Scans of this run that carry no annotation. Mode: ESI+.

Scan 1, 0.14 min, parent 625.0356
[331.9540,1%] / [393.9717,2%] / [413.9762,1%] / [415.9724,1%] / [455.9873,2%] / [475.9942,2%] / [477.9897,4%] / [540.0057,11%] / [541.0076,2%] / [558.0164,4%] / [622.0285,100%] / [623.0313,18%]

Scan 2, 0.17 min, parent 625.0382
[331.9544,1%] / [393.9709,2%] / [413.9767,1%] / [415.9719,2%] / [455.9875,2%] / [475.9936,2%] / [477.9891,4%] / [540.0057,11%] / [541.0077,2%] / [558.0170,4%] / [622.0286,100%] / [623.0317,18%]

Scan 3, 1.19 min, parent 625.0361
[331.9538,1%] / [351.9614,1%] / [393.9696,2%] / [413.9768,2%] / [415.9713,2%] / [455.9869,2%] / [475.9936,2%] / [477.9892,4%] / [540.0067,12%] / [541.0093,2%] / [558.0156,4%] / [622.0289,100%] / [623.0315,18%]

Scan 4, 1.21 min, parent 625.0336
[331.9542,1%] / [351.9599,1%] / [393.9706,3%] / [413.9775,2%] / [415.9716,2%] / [455.9879,2%] / [475.9947,3%] / [477.9879,4%] / [540.0056,12%] / [541.0090,2%] / [558.0170,4%] / [622.0285,100%] / [623.0318,17%]

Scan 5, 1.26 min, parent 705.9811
[582.0290,6%] / [602.0191,16%] / [603.0259,6%] / [622.0333,5%] / [644.0116,100%] / [645.0149,14%] / [685.9774,7%] / [705.9837,39%]

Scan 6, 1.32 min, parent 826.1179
[146.0591,3%] / [159.0916,2%] / [188.0706,37%] / [189.0735,5%] / [190.0775,1%] / [203.0520,9%] / [205.0986,10%] / [206.0993,2%] / [249.0654,2%] / [540.0023,2%] / [622.0283,100%] / [623.0300,15%] / [624.0289,3%] / [644.0167,3%]

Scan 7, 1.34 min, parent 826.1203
[118.0650,1%] / [144.0814,1%] / [188.0711,34%] / [189.0721,5%] / [203.0538,4%] / [205.0969,12%] / [206.0988,1%] / [249.0599,2%] / [540.0072,3%] / [622.0275,100%] / [623.0298,15%] / [624.0250,1%] / [644.0092,2%]

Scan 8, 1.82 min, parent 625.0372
[331.9543,1%] / [393.9707,2%] / [413.9770,2%] / [415.9732,2%] / [455.9864,2%] / [475.9937,2%] / [477.9904,4%] / [540.0059,12%] / [541.0074,2%] / [558.0170,4%] / [622.0291,100%] / [623.0322,18%]

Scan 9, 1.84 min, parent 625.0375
[331.9536,1%] / [393.9709,2%] / [413.9764,1%] / [415.9708,2%] / [455.9869,2%] / [475.9942,2%] / [477.9897,4%] / [540.0061,12%] / [541.0079,2%] / [558.0164,3%] / [622.0287,100%] / [623.0320,17%]

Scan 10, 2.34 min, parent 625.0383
[331.9529,1%] / [393.9706,2%] / [413.9782,1%] / [415.9714,2%] / [455.9871,2%] / [475.9939,2%] / [477.9895,4%] / [540.0062,11%] / [541.0097,2%] / [558.0181,3%] / [622.0291,100%] / [623.0317,18%]

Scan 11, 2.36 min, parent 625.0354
[331.9534,1%] / [393.9712,3%] / [413.9772,2%] / [415.9715,1%] / [455.9877,2%] / [475.9936,2%] / [477.9893,4%] / [540.0063,12%] / [541.0085,1%] / [558.0165,4%] / [622.0293,100%] / [623.0316,17%]

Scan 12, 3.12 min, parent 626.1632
[158.0275,1%] / [193.0636,4%] / [289.9401,1%] / [322.1057,2%] / [331.9560,1%] / [352.9576,1%] / [353.9539,1%] / [393.9725,1%] / [394.9751,2%] / [413.9732,1%] / [414.9829,1%] / [416.9771,1%] / [455.9872,1%] / [456.9870,2%] / [475.9943,2%] / [476.9956,3%] / [477.9918,3%] / [478.9896,3%] / [540.0059,3%] / [541.0078,11%] / [542.0066,1%] / [558.0153,2%] / [559.0177,3%] / [560.0161,1%] / [622.0283,7%] / [622.9461,1%] / [623.0323,100%] / [624.0323,25%]

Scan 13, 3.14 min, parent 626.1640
[176.0381,1%] / [193.0631,4%] / [233.0614,1%] / [289.9421,1%] / [322.1078,2%] / [331.9542,2%] / [393.9675,2%] / [394.9727,2%] / [395.9664,1%] / [413.9794,1%] / [414.9793,1%] / [415.9709,2%] / [416.9705,1%] / [455.9869,2%] / [456.9914,2%] / [475.9993,2%] / [476.9953,2%] / [477.9877,2%] / [478.9923,4%] / [540.0070,3%] / [541.0076,11%] / [542.0095,2%] / [559.0183,4%] / [560.0233,1%] / [622.0293,8%] / [623.0316,100%] / [624.0334,24%]

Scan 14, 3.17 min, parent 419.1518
[175.0414,4%] / [207.0615,9%] / [275.1108,15%] / [317.1227,4%] / [357.1519,26%] / [358.1580,5%] / [359.1374,10%] / [360.1384,3%] / [401.1360,5%] / [419.1511,100%]

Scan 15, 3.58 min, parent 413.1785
[86.0972,5%] / [184.0707,2%] / [201.0386,6%] / [203.0519,10%] / [251.1137,3%] / [411.1647,12%] / [413.1789,100%]

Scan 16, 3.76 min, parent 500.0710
[97.0292,9%] / [185.0414,37%] / [319.0438,36%] / [340.0194,94%] / [341.0276,100%] / [342.0285,8%] / [356.9974,39%] / [357.9899,10%] / [375.0001,22%] / [393.0139,29%] / [411.0261,12%]

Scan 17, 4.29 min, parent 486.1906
[84.0431,7%] / [90.0553,3%] / [126.0547,100%] / [127.0570,3%] / [130.0496,5%] / [135.0806,2%] / [144.0654,82%] / [145.0682,8%] / [147.0749,3%] / [163.0749,14%] / [164.0791,6%] / [191.0463,5%] / [195.0804,2%] / [197.0644,24%] / [198.0644,5%] / [209.0656,3%] / [223.0780,28%] / [224.0801,4%] / [240.1069,16%] / [241.1074,4%] / [251.0763,7%] / [306.1188,9%] / [340.1197,3%] / [357.1517,13%] / [358.1515,3%] / [379.1295,3%] / [397.1457,7%] / [469.1604,3%]

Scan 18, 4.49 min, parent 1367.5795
[321.0415,2%] / [365.0998,2%] / [423.0932,5%] / [441.0927,4%] / [465.0881,3%] / [497.0775,2%] / [539.0935,9%] / [540.0953,5%] / [997.4453,4%] / [998.4468,3%] / [1321.5730,100%] / [1322.5798,53%] / [1323.5790,23%] / [1324.5760,9%] / [1325.5724,4%] / [1326.5737,2%] / [1327.6063,11%] / [1328.5920,11%] / [1329.5940,3%] / [1330.6074,2%] / [1339.5933,6%] / [1340.5723,3%] / [1341.5773,2%] / [1346.5399,2%]

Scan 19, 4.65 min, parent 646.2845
[95.0844,8%] / [97.0292,8%] / [115.0383,6%] / [127.0386,13%] / [133.0487,9%] / [145.0495,21%] / [145.1006,8%] / [175.1480,8%] / [182.0356,7%] / [261.0282,17%] / [279.0354,7%] / [279.0564,10%] / [335.0223,8%] / [363.0639,8%] / [381.0722,15%] / [405.3511,10%] / [423.0790,100%] / [423.3625,11%] / [424.0807,12%] / [424.3652,7%] / [441.0869,12%] / [497.0832,65%] / [498.0842,19%] / [499.0895,9%] / [539.0957,10%] / [557.1013,20%] / [644.0089,29%] / [646.2826,29%]

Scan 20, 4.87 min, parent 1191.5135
[363.0614,1%] / [423.0805,2%] / [439.3556,1%] / [539.0920,13%] / [540.0948,2%] / [1129.5355,2%] / [1130.5405,2%] / [1145.5054,100%] / [1146.5079,56%] / [1147.5133,24%] / [1148.5181,7%] / [1149.4907,2%] / [1150.5179,1%] / [1151.5250,6%] / [1152.5315,4%] / [1153.5295,2%] / [1163.5137,8%] / [1164.5184,4%] / [1165.5247,1%]

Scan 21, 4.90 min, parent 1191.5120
[381.0684,4%] / [423.0781,3%] / [465.0835,2%] / [497.0966,3%] / [539.0992,12%] / [541.0978,2%] / [1145.5067,100%] / [1146.5127,64%] / [1147.5125,21%] / [1148.5060,5%] / [1149.5066,6%] / [1151.5302,9%] / [1152.5328,10%] / [1153.5239,5%] / [1163.5297,12%] / [1164.5211,5%] / [1165.5193,3%]

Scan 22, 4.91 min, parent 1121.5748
[91.0399,8%] / [132.9853,6%] / [141.0203,8%] / [145.0507,12%] / [159.0263,7%] / [163.0597,34%] / [164.0612,4%] / [177.0385,11%] / [177.1632,5%] / [189.1667,5%] / [193.1581,7%] / [201.1688,8%] / [203.1808,15%] / [233.1916,6%] / [321.0782,7%] / [339.0930,5%] / [405.3527,30%] / [406.3532,7%] / [423.3623,100%] / [424.3680,39%] / [425.3663,8%] / [441.3740,20%] / [442.3770,7%] / [581.3878,11%] / [585.4114,8%] / [599.3929,15%] / [600.3953,6%] / [603.4226,18%]

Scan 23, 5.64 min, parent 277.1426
[173.0506,10%] / [194.9341,5%] / [201.0461,100%] / [202.0491,7%] / [219.0582,13%]

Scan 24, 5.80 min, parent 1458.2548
[141.0182,11%] / [145.0486,7%] / [163.0596,27%] / [177.0389,6%] / [189.1639,6%] / [203.1795,6%] / [207.1736,8%] / [217.1945,8%] / [221.1922,7%] / [315.2706,7%] / [321.0805,10%] / [339.0919,13%] / [405.3517,9%] / [423.3615,86%] / [424.3677,32%] / [441.3740,100%] / [442.3754,42%] / [499.2420,5%] / [599.3949,24%] / [600.3989,8%] / [617.4049,9%] / [635.4153,9%] / [959.5197,12%] / [960.5276,8%] / [981.5006,10%] / [982.5013,6%] / [997.4756,26%] / [998.4783,11%]

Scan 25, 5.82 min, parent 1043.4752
[347.0955,3%] / [539.0880,9%] / [995.4548,5%] / [997.4679,100%] / [998.4716,54%] / [999.4659,13%] / [1000.4772,7%] / [1001.4709,4%] / [1003.4841,58%] / [1004.4868,43%] / [1005.4968,12%] / [1006.4897,6%] / [1015.4697,10%] / [1016.4976,4%]

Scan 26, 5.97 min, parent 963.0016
[141.0198,9%] / [145.0502,16%] / [149.1319,5%] / [159.0286,9%] / [163.0605,48%] / [175.1494,4%] / [177.1648,8%] / [191.1806,5%] / [203.1804,9%] / [205.1948,11%] / [217.1967,6%] / [321.0802,9%] / [339.0921,6%] / [347.0943,5%] / [407.3668,9%] / [408.3672,6%] / [423.0820,8%] / [423.3627,8%] / [425.3783,34%] / [426.3819,15%] / [441.3708,10%] / [461.1257,6%] / [479.1391,5%] / [497.0821,15%] / [523.1270,100%] / [524.1317,16%] / [541.1403,13%] / [557.1028,13%]

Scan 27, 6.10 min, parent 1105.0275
[101.0240,5%] / [127.0379,12%] / [145.0501,39%] / [163.0581,12%] / [177.0388,6%] / [344.0832,5%] / [347.0912,6%] / [365.3205,5%] / [405.3517,8%] / [423.3615,32%] / [424.3719,11%] / [431.1108,5%] / [461.1285,8%] / [490.2271,11%] / [490.7287,10%] / [497.0864,5%] / [505.1104,6%] / [523.1254,100%] / [524.1353,22%] / [539.1005,6%] / [557.1140,7%] / [562.2597,6%] / [599.3909,6%] / [740.3072,6%] / [960.5004,5%] / [979.4591,20%] / [980.4550,10%] / [981.4749,5%]

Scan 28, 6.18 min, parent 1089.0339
[85.0293,5%] / [127.0384,11%] / [141.0182,8%] / [145.0485,29%] / [163.0590,13%] / [177.1626,8%] / [189.1624,11%] / [203.1814,10%] / [217.1975,5%] / [405.3497,6%] / [406.3575,10%] / [407.3567,5%] / [423.3621,100%] / [424.3647,33%] / [507.1344,23%] / [508.1381,7%] / [549.3892,5%] / [567.4073,18%] / [568.4060,6%] / [581.3958,5%] / [599.3925,15%] / [600.4069,7%]

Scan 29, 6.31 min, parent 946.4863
[145.0513,2%] / [299.0716,2%] / [343.0691,4%] / [344.0542,1%] / [361.0733,25%] / [362.0780,4%] / [379.0848,2%] / [391.0919,2%] / [423.3660,2%] / [835.4041,2%] / [946.4846,100%]

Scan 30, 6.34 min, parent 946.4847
[361.0768,55%] / [423.3577,12%] / [425.2894,11%] / [789.3835,11%] / [946.4811,100%]

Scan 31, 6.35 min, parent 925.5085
[91.0366,6%] / [101.0245,8%] / [127.0394,6%] / [141.0204,10%] / [145.0496,33%] / [163.0597,6%] / [217.1955,8%] / [219.1756,8%] / [245.1927,6%] / [281.2255,6%] / [405.3553,18%] / [406.3508,10%] / [423.3608,100%] / [424.3625,26%] / [425.3720,6%] / [441.3774,7%] / [567.4047,8%] / [582.3832,5%] / [586.4077,5%] / [599.3950,6%] / [922.0078,8%]

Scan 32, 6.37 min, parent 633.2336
[136.9363,3%] / [192.9592,4%] / [210.9656,3%] / [286.9922,3%] / [317.1784,3%] / [398.1457,2%] / [437.1965,12%] / [438.1999,3%] / [453.1726,100%] / [454.1722,18%] / [455.1711,6%] / [471.1835,75%] / [472.1832,26%] / [473.1862,3%]

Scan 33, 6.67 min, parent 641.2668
[188.0918,9%] / [234.9978,6%] / [286.9898,83%] / [287.9929,7%] / [305.0007,5%] / [337.2721,21%] / [461.2026,100%] / [462.2077,38%] / [463.2128,7%] / [477.1880,5%] / [556.3029,8%] / [557.3066,6%] / [602.0103,5%] / [604.3203,4%] / [641.2665,33%]

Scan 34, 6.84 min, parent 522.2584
[86.0967,4%] / [104.1072,22%] / [105.1108,1%] / [124.9999,5%] / [166.0627,2%] / [184.0732,100%] / [185.0763,6%] / [258.1096,2%] / [337.2736,3%] / [502.3282,5%] / [503.3320,1%] / [520.3387,21%]

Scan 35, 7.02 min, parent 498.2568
[86.0954,3%] / [104.1076,18%] / [105.1117,1%] / [124.9369,1%] / [124.9995,5%] / [167.9791,5%] / [184.0734,100%] / [185.0769,5%] / [185.9946,1%] / [199.0382,1%] / [258.1101,4%] / [313.2746,2%] / [314.2836,1%] / [437.2012,8%] / [438.2098,2%] / [478.3283,5%] / [479.3276,2%] / [496.3403,19%] / [498.2545,4%]

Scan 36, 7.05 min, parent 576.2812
[86.0990,12%] / [104.1075,30%] / [105.1113,6%] / [146.9819,13%] / [184.0717,20%] / [239.2355,5%] / [296.0572,7%] / [313.1998,6%] / [313.2721,13%] / [314.2796,7%] / [353.2645,6%] / [431.1810,6%] / [437.2040,7%] / [459.2493,100%] / [460.2513,33%] / [475.2137,7%] / [478.2647,6%] / [518.3216,40%] / [519.3302,14%] / [534.2754,9%]

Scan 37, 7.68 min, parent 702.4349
[184.0729,100%] / [185.0749,12%] / [226.9531,6%] / [644.0056,13%] / [645.0008,7%] / [702.4298,10%]

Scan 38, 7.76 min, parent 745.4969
[123.1193,4%] / [184.0734,100%] / [185.0777,11%] / [195.0036,50%] / [196.0075,6%] / [283.0240,5%] / [313.2753,7%] / [339.2908,5%] / [551.5024,13%] / [573.4855,4%] / [575.5055,8%] / [576.5011,4%] / [577.5160,41%] / [578.5232,6%] / [745.4872,17%]

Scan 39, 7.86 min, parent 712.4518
[86.0978,6%] / [124.9986,5%] / [184.0732,100%] / [185.0766,14%] / [186.0780,6%] / [712.4609,18%]

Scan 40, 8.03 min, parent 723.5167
[95.0891,4%] / [239.2430,11%] / [313.2720,11%] / [551.5032,100%] / [552.5074,30%] / [553.5125,11%] / [581.3859,5%]

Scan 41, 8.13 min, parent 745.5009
[95.0850,6%] / [99.1134,4%] / [107.0882,5%] / [176.9916,4%] / [184.0734,100%] / [185.0744,6%] / [195.0018,100%] / [196.0061,8%] / [239.2361,6%] / [313.2729,8%] / [490.2664,4%] / [551.5064,15%] / [552.5072,7%] / [573.4847,6%] / [575.5023,16%] / [576.5098,6%] / [577.5165,46%] / [578.5253,14%] / [601.5130,5%] / [603.5289,6%] / [605.5532,6%] / [745.4974,21%]

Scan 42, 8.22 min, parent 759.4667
[104.1076,1%] / [125.0007,3%] / [184.0736,100%] / [185.0773,6%] / [323.2000,2%] / [365.1026,1%] / [589.5290,2%] / [759.4653,30%]

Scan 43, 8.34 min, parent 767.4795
[121.1053,3%] / [149.1301,4%] / [184.0739,46%] / [195.0028,100%] / [198.9743,14%] / [216.9854,3%] / [239.2322,4%] / [313.2731,5%] / [337.2752,4%] / [489.2644,6%] / [507.4041,41%] / [508.4082,16%] / [509.4142,4%] / [575.4952,5%] / [577.5183,23%] / [578.5283,9%] / [599.5040,6%] / [767.4782,37%]

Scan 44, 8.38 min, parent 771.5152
[121.1004,3%] / [163.1491,2%] / [176.9913,3%] / [184.0739,53%] / [185.0779,4%] / [195.0033,100%] / [196.0098,3%] / [198.9758,7%] / [277.2165,3%] / [337.2728,2%] / [489.2583,2%] / [490.2604,2%] / [508.4124,4%] / [577.5200,12%] / [578.5190,5%] / [579.5280,4%] / [599.5067,6%] / [631.4890,4%] / [632.4955,4%] / [768.4819,15%] / [769.5024,7%] / [771.5096,16%]

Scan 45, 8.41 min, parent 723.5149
[71.0864,3%] / [81.0709,3%] / [95.0858,8%] / [109.1018,3%] / [137.1311,2%] / [151.1485,3%] / [184.0743,47%] / [239.2384,10%] / [240.2388,3%] / [313.2754,10%] / [519.2724,2%] / [551.5048,100%] / [552.5059,44%] / [553.5153,6%] / [721.4982,4%]

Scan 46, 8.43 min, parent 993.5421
[211.0585,1%] / [519.2571,2%] / [759.4651,1%] / [793.5020,1%] / [993.5422,100%]

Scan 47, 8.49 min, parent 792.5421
[81.0704,5%] / [135.1162,6%] / [146.9819,12%] / [184.0731,100%] / [185.0757,28%] / [186.0790,8%] / [198.9729,33%] / [275.2009,18%] / [310.3125,6%] / [341.3055,12%] / [342.3135,5%] / [349.2364,15%] / [482.3274,8%] / [535.4326,64%] / [536.4366,17%] / [537.4397,6%] / [575.4727,6%] / [604.5438,14%] / [605.5502,21%] / [606.5618,9%] / [607.5493,6%] / [615.4958,54%] / [616.5028,15%] / [633.5061,33%] / [634.5196,9%] / [658.4387,11%] / [738.5011,7%] / [756.5140,6%]

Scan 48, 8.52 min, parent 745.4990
[95.0868,3%] / [109.1020,3%] / [123.1180,3%] / [176.9936,7%] / [184.0729,37%] / [185.0747,3%] / [195.0024,100%] / [196.0054,7%] / [221.2269,3%] / [239.2374,10%] / [265.2541,4%] / [313.2773,6%] / [489.2543,3%] / [551.5014,18%] / [552.5041,7%] / [573.4859,6%] / [575.5036,10%] / [576.5073,5%] / [577.5184,45%] / [578.5215,6%] / [609.4506,3%] / [627.3643,3%] / [627.4581,4%] / [628.4734,4%] / [645.4731,16%] / [646.4730,7%] / [743.4476,13%] / [745.4983,19%]

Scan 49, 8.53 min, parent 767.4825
[109.1011,4%] / [184.0725,50%] / [185.0762,4%] / [195.0027,100%] / [198.9765,21%] / [239.2372,5%] / [313.2701,4%] / [489.2661,6%] / [490.2675,3%] / [509.1982,9%] / [533.2874,3%] / [575.5042,4%] / [576.5099,4%] / [577.5165,28%] / [578.5244,8%] / [599.5005,6%] / [618.5139,3%] / [765.4288,28%] / [767.4825,36%]

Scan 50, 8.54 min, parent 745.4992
[85.1008,4%] / [95.0862,5%] / [97.1012,3%] / [121.1006,3%] / [123.1168,3%] / [184.0736,33%] / [185.0757,3%] / [195.0030,100%] / [196.0070,4%] / [239.2396,4%] / [265.2534,3%] / [313.2753,8%] / [337.2742,3%] / [433.2332,3%] / [489.2600,3%] / [551.5089,21%] / [552.5094,9%] / [573.4849,8%] / [575.5016,12%] / [576.5095,4%] / [577.5189,51%] / [578.5219,13%] / [627.3633,3%] / [627.4570,8%] / [645.4697,33%] / [646.4744,11%] / [743.4474,19%] / [745.4951,12%]

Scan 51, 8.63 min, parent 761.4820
[124.9992,1%] / [184.0733,100%] / [185.0775,7%] / [186.0791,1%] / [533.4207,1%] / [577.5238,2%] / [759.4620,2%] / [761.4811,46%]

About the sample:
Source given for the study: food metagenome
MS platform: maXis
Preparation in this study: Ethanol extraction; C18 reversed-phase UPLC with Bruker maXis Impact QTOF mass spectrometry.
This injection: extract: ethanol; method: C18 RP-UPLC, Bruker maXis Impact QTOF; material: food
Project: ONR - Human Diet - QTOF
